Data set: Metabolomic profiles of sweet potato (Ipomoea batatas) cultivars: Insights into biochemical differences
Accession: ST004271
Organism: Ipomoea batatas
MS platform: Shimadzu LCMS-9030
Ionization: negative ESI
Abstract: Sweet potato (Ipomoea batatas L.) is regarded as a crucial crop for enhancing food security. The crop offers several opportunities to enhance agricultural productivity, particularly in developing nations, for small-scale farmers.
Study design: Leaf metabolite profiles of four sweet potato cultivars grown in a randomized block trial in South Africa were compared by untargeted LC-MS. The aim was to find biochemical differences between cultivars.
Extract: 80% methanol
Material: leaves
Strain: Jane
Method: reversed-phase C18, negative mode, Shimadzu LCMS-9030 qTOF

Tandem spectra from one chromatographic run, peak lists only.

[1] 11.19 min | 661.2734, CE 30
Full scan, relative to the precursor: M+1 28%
             M/Z    INTENSITY (%)
=================================
        152.9966               51
        171.0059               62
        255.2337              100

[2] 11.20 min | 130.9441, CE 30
             M/Z    INTENSITY (%)
=================================
        100.9341              100

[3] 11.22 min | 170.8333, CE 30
             M/Z    INTENSITY (%)
=================================
        150.4207              100

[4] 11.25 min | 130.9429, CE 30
             M/Z    INTENSITY (%)
=================================
        100.9334              100

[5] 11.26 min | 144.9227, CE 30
             M/Z    INTENSITY (%)
=================================
        100.9322              100

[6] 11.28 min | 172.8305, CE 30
             M/Z    INTENSITY (%)
=================================
        131.4854              100

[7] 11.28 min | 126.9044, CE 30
             M/Z    INTENSITY (%)
=================================
        126.9048              100

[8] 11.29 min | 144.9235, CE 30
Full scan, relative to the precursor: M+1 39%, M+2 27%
             M/Z    INTENSITY (%)
=================================
        100.9334              100

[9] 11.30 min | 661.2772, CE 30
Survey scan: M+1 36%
             M/Z    INTENSITY (%)
=================================
        152.9950              100
        171.0063               83
        433.2348               50

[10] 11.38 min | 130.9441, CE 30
             M/Z    INTENSITY (%)
=================================
        100.9324              100

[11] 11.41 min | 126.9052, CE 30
             M/Z    INTENSITY (%)
=================================
        126.9034              100

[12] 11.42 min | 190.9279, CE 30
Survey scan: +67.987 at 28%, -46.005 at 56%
             M/Z    INTENSITY (%)
=================================
        100.9337              100

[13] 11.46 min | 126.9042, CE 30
             M/Z    INTENSITY (%)
=================================
        126.9050              100

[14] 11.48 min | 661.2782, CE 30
             M/Z    INTENSITY (%)
=================================
        152.9950              100

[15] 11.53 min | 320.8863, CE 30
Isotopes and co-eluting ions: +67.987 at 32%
             M/Z    INTENSITY (%)
=================================
        146.9592              100

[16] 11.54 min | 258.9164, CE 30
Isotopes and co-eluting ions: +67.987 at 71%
             M/Z    INTENSITY (%)
=================================
        102.9485              100

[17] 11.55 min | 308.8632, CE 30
             M/Z    INTENSITY (%)
=================================
        174.8793              100

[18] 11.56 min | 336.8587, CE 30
             M/Z    INTENSITY (%)
=================================
        102.9481              100

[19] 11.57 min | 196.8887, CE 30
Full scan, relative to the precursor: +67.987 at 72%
             M/Z    INTENSITY (%)
=================================
        152.8947              100

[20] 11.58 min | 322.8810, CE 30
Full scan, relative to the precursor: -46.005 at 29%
             M/Z    INTENSITY (%)
=================================
        102.9472              100

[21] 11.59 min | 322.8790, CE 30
             M/Z    INTENSITY (%)
=================================
        102.9486              100

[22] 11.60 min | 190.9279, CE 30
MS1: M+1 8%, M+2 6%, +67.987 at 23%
             M/Z    INTENSITY (%)
=================================
        100.9338              100

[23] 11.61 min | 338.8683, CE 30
             M/Z    INTENSITY (%)
=================================
        130.8891              100

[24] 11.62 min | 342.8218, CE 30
             M/Z    INTENSITY (%)
=================================
        152.8945              100

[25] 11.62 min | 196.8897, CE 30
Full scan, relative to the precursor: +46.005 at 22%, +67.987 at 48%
             M/Z    INTENSITY (%)
=================================
        152.8959              100

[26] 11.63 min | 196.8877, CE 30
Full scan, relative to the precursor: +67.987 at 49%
             M/Z    INTENSITY (%)
=================================
        152.8948              100

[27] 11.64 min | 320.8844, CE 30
             M/Z    INTENSITY (%)
=================================
        102.9487              100
        130.9661               98

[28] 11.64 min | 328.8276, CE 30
             M/Z    INTENSITY (%)
=================================
        138.9044              100

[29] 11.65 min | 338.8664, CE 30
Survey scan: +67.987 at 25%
             M/Z    INTENSITY (%)
=================================
        102.9483               85
        174.8783              100

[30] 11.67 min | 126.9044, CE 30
             M/Z    INTENSITY (%)
=================================
        126.9054              100

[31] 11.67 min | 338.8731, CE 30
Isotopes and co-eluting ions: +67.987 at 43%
             M/Z    INTENSITY (%)
=================================
        130.8888              100

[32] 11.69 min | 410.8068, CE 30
             M/Z    INTENSITY (%)
=================================
        298.8228              100

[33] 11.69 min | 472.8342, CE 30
             M/Z    INTENSITY (%)
=================================
        146.9383              100

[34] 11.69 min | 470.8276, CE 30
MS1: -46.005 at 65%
             M/Z    INTENSITY (%)
=================================
        146.9380              100

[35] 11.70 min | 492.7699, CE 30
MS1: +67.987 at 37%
             M/Z    INTENSITY (%)
=================================
        190.8728              100

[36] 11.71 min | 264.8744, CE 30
             M/Z    INTENSITY (%)
=================================
        152.8947              100

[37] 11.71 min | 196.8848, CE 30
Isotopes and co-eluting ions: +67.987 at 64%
             M/Z    INTENSITY (%)
=================================
        152.8950              100

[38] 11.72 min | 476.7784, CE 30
             M/Z    INTENSITY (%)
=================================
        174.8762              100

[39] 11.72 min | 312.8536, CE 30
             M/Z    INTENSITY (%)
=================================
        136.9088              100

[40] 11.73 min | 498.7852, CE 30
             M/Z    INTENSITY (%)
=================================
        146.9382              100

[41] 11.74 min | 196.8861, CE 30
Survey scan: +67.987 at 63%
             M/Z    INTENSITY (%)
=================================
        152.8962              100

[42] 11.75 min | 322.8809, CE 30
             M/Z    INTENSITY (%)
=================================
        102.9494              100

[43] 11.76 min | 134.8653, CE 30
             M/Z    INTENSITY (%)
=================================
        124.9411              100

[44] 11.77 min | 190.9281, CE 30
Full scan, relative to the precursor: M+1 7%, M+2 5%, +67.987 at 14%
             M/Z    INTENSITY (%)
=================================
        100.9324               53
        102.9486              100

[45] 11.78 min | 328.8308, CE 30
             M/Z    INTENSITY (%)
=================================
        138.9061              100

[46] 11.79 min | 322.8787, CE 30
             M/Z    INTENSITY (%)
=================================
        102.9478              100
        122.8615               14
        146.9401               37

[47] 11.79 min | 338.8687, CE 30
             M/Z    INTENSITY (%)
=================================
        130.8885              100
        172.8627               82
        174.8791               90

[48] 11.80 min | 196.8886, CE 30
             M/Z    INTENSITY (%)
=================================
        152.8964              100

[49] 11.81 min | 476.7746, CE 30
             M/Z    INTENSITY (%)
=================================
        308.8077              100

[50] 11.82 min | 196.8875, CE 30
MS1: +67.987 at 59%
             M/Z    INTENSITY (%)
=================================
        152.8950              100

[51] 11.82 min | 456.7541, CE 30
             M/Z    INTENSITY (%)
=================================
        269.2328              100

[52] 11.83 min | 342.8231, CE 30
             M/Z    INTENSITY (%)
=================================
        152.8953              100
        208.8404               96

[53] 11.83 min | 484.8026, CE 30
             M/Z    INTENSITY (%)
=================================
        146.9368              100
        372.8861               54

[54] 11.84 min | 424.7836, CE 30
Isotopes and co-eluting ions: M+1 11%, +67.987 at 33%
             M/Z    INTENSITY (%)
=================================
        206.8507              100
        268.8522               85

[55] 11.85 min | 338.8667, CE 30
             M/Z    INTENSITY (%)
=================================
        102.9471              100
        108.0277               28
        174.8768               85

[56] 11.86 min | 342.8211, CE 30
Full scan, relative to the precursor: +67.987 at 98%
             M/Z    INTENSITY (%)
=================================
        152.8939              100
        208.8408               45

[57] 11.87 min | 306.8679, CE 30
             M/Z    INTENSITY (%)
=================================
        146.9408              100

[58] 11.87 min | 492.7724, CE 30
             M/Z    INTENSITY (%)
=================================
        178.7702              100

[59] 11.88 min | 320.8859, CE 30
             M/Z    INTENSITY (%)
=================================
        130.9663               61
        146.9640              100

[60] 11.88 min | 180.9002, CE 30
             M/Z    INTENSITY (%)
=================================
        171.9770              100
